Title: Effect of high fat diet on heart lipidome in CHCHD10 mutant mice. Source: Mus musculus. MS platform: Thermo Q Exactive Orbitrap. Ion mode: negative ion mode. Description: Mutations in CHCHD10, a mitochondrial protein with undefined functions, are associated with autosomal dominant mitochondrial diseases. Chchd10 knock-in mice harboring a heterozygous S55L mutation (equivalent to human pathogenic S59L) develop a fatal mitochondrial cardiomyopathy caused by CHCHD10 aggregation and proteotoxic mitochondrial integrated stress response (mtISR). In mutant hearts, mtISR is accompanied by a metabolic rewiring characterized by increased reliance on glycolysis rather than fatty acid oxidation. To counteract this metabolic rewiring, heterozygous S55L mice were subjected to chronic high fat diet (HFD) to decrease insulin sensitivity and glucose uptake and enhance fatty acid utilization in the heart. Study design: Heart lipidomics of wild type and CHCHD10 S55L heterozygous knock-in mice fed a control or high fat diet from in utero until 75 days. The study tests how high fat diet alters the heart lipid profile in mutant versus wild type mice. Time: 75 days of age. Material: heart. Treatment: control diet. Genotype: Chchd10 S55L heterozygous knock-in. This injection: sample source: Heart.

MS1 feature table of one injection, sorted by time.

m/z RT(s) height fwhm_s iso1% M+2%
362.8756 1265 4.7e4 48 - -
646.5555 1265 4.5e4 12 - -
840.5752 1266 5.1e5 12 56 16
814.5589 1266 4.4e5 9 49 15
857.5657 1266 2.7e5 11 55 17
831.5516 1266 2.3e5 11 53 17
907.6944 1266 1.9e5 13 58 -
908.5618 1266 1.5e5 11 57 -
763.6104 1266 1.1e5 15 46 -
882.5453 1266 1.0e5 11 55 -
835.5829 1266 1.0e5 12 - -
830.5440 1266 9.7e4 12 - -
703.5686 1266 8.2e4 19 - -
925.5526 1266 7.9e4 11 - -
1031.7333 1266 7.8e4 12 - -
875.7280 1266 7.1e4 12 64 -
809.5679 1266 7.0e4 9 71 -
889.7439 1266 6.6e4 9 - -
896.6776 1266 6.1e4 8 - -
727.5447 1266 5.7e4 14 - -
1021.7167 1266 5.4e4 7 - -
856.5504 1266 5.2e4 7 - -
622.5359 1266 4.4e4 8 - -
1004.7269 1267 2.6e5 8 64 21
653.5846 1267 1.6e5 11 50 -
750.6363 1267 1.4e5 9 32 -
656.5849 1267 1.3e5 15 43 -
877.6849 1267 1.3e5 6 - -
743.6077 1267 1.1e5 12 68 -
673.5741 1267 9.7e4 16 42 -
709.5512 1267 9.0e4 9 61 -
903.7601 1267 5.3e4 8 - -
609.9535 1267 5.0e4 7 - -
942.5422 1267 5.0e4 8 - -
898.5291 1267 4.6e4 7 - -
822.6034 1268 5.8e5 8 56 -
563.5514 1268 1.5e5 8 43 -
928.6812 1268 1.3e5 12 33 -
1463.9599 1268 7.1e4 18 - -
995.6609 1268 6.7e4 21 51 -
1164.0886 1268 5.2e4 5 - -
759.5486 1268 5.1e4 8 - -
890.5888 1268 5.0e4 11 - -
640.5445 1269 2.6e5 11 - -
1180.7946 1269 2.0e5 8 67 30
848.5822 1269 1.6e5 12 55 -
742.5763 1269 1.3e5 12 52 -
626.5053 1269 1.2e5 11 - -
939.6848 1269 9.9e4 20 69 -
990.6497 1269 7.2e4 8 52 -
838.5583 1269 6.2e4 28 - -
890.7487 1269 6.0e4 8 - -
626.4791 1269 5.7e4 8 - -
716.5607 1269 5.6e4 9 - -
916.5678 1269 5.6e4 11 - -
718.5629 1269 5.1e4 11 - -
741.5585 1269 5.0e4 11 - -
836.5862 1269 4.7e4 12 - -
844.6459 1270 5.5e5 11 - -
922.6607 1270 3.4e5 9 57 29
865.5703 1270 9.0e4 9 - -
808.6678 1270 6.4e4 7 72 -
843.5911 1270 4.8e4 20 - -
871.6933 1272 5.7e5 18 59 18
824.6168 1272 2.0e5 13 47 -
969.6524 1272 6.0e4 7 - -
851.6668 1273 7.6e4 13 - -
299.9192 1273 6.9e4 7 - -
1081.7486 1273 6.0e4 11 84 -
889.6859 1273 5.7e4 7 - -
823.6453 1273 5.6e4 13 - -
877.7055 1274 2.6e5 11 53 12
901.6638 1274 1.5e5 12 44 -
719.5644 1274 4.4e4 13 - -
856.6229 1275 1.6e5 9 58 -
964.6351 1275 8.4e4 8 69 -
789.6258 1275 7.2e4 16 - -
886.6158 1275 5.5e4 9 63 -
969.7359 1275 5.4e4 8 57 -
896.6443 1276 5.7e5 9 65 26
998.6417 1276 2.4e5 11 48 -
947.6444 1276 1.7e5 9 44 -
782.6519 1276 1.1e5 9 62 -
845.5905 1276 1.1e5 11 - -
959.6581 1276 7.2e4 9 65 -
1065.6145 1276 4.3e4 11 - -
858.6249 1277 2.1e5 15 51 -
975.6339 1277 1.3e5 11 78 24
920.6261 1277 1.2e5 14 52 40
990.6025 1277 1.0e5 9 58 -
1032.6171 1277 6.9e4 11 80 -
993.6076 1277 5.4e4 12 74 -
912.6256 1277 4.3e4 15 - -
981.6521 1279 5.9e5 12 59 18
785.6493 1279 4.3e5 9 59 13
903.6356 1279 3.1e5 12 59 49
929.6378 1279 2.0e5 11 - -
1049.6395 1279 1.9e5 12 56 15
986.7556 1279 1.3e5 11 59 -
971.6220 1279 1.2e5 12 56 42
997.6269 1279 9.2e4 12 - -
1066.6274 1279 8.7e4 11 61 -
988.6116 1279 8.2e4 11 38 -
211.4218 1279 7.0e4 9 - -
1015.6287 1279 6.2e4 9 52 -
1039.6115 1279 5.2e4 11 - -
700.6104 1279 5.2e4 8 - -
1111.8456 1279 4.7e4 9 - -
893.6065 1279 4.5e4 26 - -
1058.5930 1279 4.5e4 11 71 -
790.6297 1279 4.3e4 15 - -
782.6074 1280 3.7e5 11 47 14
1165.7677 1280 3.2e5 17 73 30
922.6977 1280 9.9e4 7 38 -
726.6276 1280 8.5e4 8 41 -
601.8964 1280 8.3e4 15 - -
717.6005 1280 8.3e4 8 51 -
771.3977 1280 7.6e4 8 45 -
716.5972 1280 6.8e4 7 - -
1043.6229 1280 6.4e4 12 84 -
570.9017 1280 5.9e4 11 - -
1055.7364 1280 5.8e4 11 71 -
768.3983 1280 5.1e4 8 - -
1117.6279 1280 4.7e4 14 59 -
634.8822 1281 2.9e5 19 50 33
633.8864 1281 1.5e5 15 - -
632.8870 1281 1.4e5 19 - -
874.5967 1281 1.2e5 10 60 -
473.2832 1281 8.8e4 14 30 -
706.5281 1281 8.2e4 7 46 -
679.5086 1281 7.4e4 6 47 -
769.3957 1281 6.8e4 8 74 -
891.5888 1281 6.4e4 24 - -
765.3973 1281 4.7e4 7 - -
850.5987 1281 4.5e4 22 - -
893.6681 1282 2.6e5 10 67 24
265.1482 1282 1.2e5 17 - -
769.3537 1282 1.1e5 7 - -
962.6901 1282 7.0e4 8 61 -
682.5307 1282 5.6e4 7 - -
811.6256 1282 4.2e4 11 - -
820.6468 1283 5.4e5 10 53 11
602.8923 1283 1.6e5 18 43 31
900.6748 1283 1.4e5 8 - -
254.0647 1283 7.6e4 28 - -
888.6314 1283 7.0e4 10 - -
795.4142 1283 5.7e4 10 71 99
298.1565 1283 4.8e4 26 - -
810.6167 1283 4.6e4 6 - -
794.4144 1283 4.3e4 7 - -
754.3584 1285 6.2e4 8 48 97
600.8969 1285 6.1e4 18 - -
713.6063 1285 4.5e4 11 - -
1486.3565 1285 4.3e4 8 123 -
780.3742 1286 9.4e4 8 49 88
271.0549 1286 6.9e4 77 - -
652.5640 1286 4.3e4 10 - -
856.6081 1286 4.3e4 44 - -
826.5359 1287 7.0e4 7 - -
410.1621 1287 6.2e4 18 - -
1139.7524 1288 8.5e4 12 77 -
396.1464 1288 6.3e4 21 - -
809.5481 1289 7.5e4 8 - -
812.6215 1289 4.4e4 17 - -
808.6235 1291 3.9e5 11 51 15
1213.7660 1291 1.2e5 19 66 -
1217.7987 1291 7.9e4 22 - -
1467.9811 1291 6.4e4 56 - -
876.6143 1291 4.9e4 9 47 -
1191.7833 1292 5.3e5 21 67 27
1018.7424 1292 4.8e5 8 57 20
592.5661 1292 2.6e5 7 42 -
717.4323 1292 8.7e4 8 54 83
1086.7301 1292 7.5e4 8 76 -
753.4086 1292 6.5e4 7 - -
755.4067 1292 6.2e4 7 45 -
1036.7315 1292 5.2e4 5 - -
737.4897 1292 5.1e4 9 - -
789.5198 1292 4.8e4 9 - -
1095.7476 1292 4.3e4 6 - -
706.5609 1293 2.8e5 11 55 -
644.5959 1293 2.3e5 8 45 -
836.6166 1293 1.8e5 8 46 16
786.6030 1293 1.4e5 8 48 -
752.5513 1293 1.4e5 9 54 -
769.4643 1293 8.7e4 9 60 89
393.1722 1293 6.9e4 21 - -
805.4421 1293 6.7e4 8 52 88
379.1563 1293 6.2e4 42 - -
760.5907 1293 6.0e4 11 62 -
757.6245 1293 5.3e4 8 - -
956.7750 1293 4.6e4 7 - -
424.1781 1293 4.2e4 17 - -
492.1094 1293 4.2e4 11 - -
1033.7485 1294 3.8e5 9 72 24
804.5820 1294 2.1e5 11 60 -
841.5704 1294 1.1e5 9 54 -
779.6517 1294 5.2e4 11 - -
734.6319 1294 4.5e4 8 - -
868.6890 1294 4.3e4 9 - -
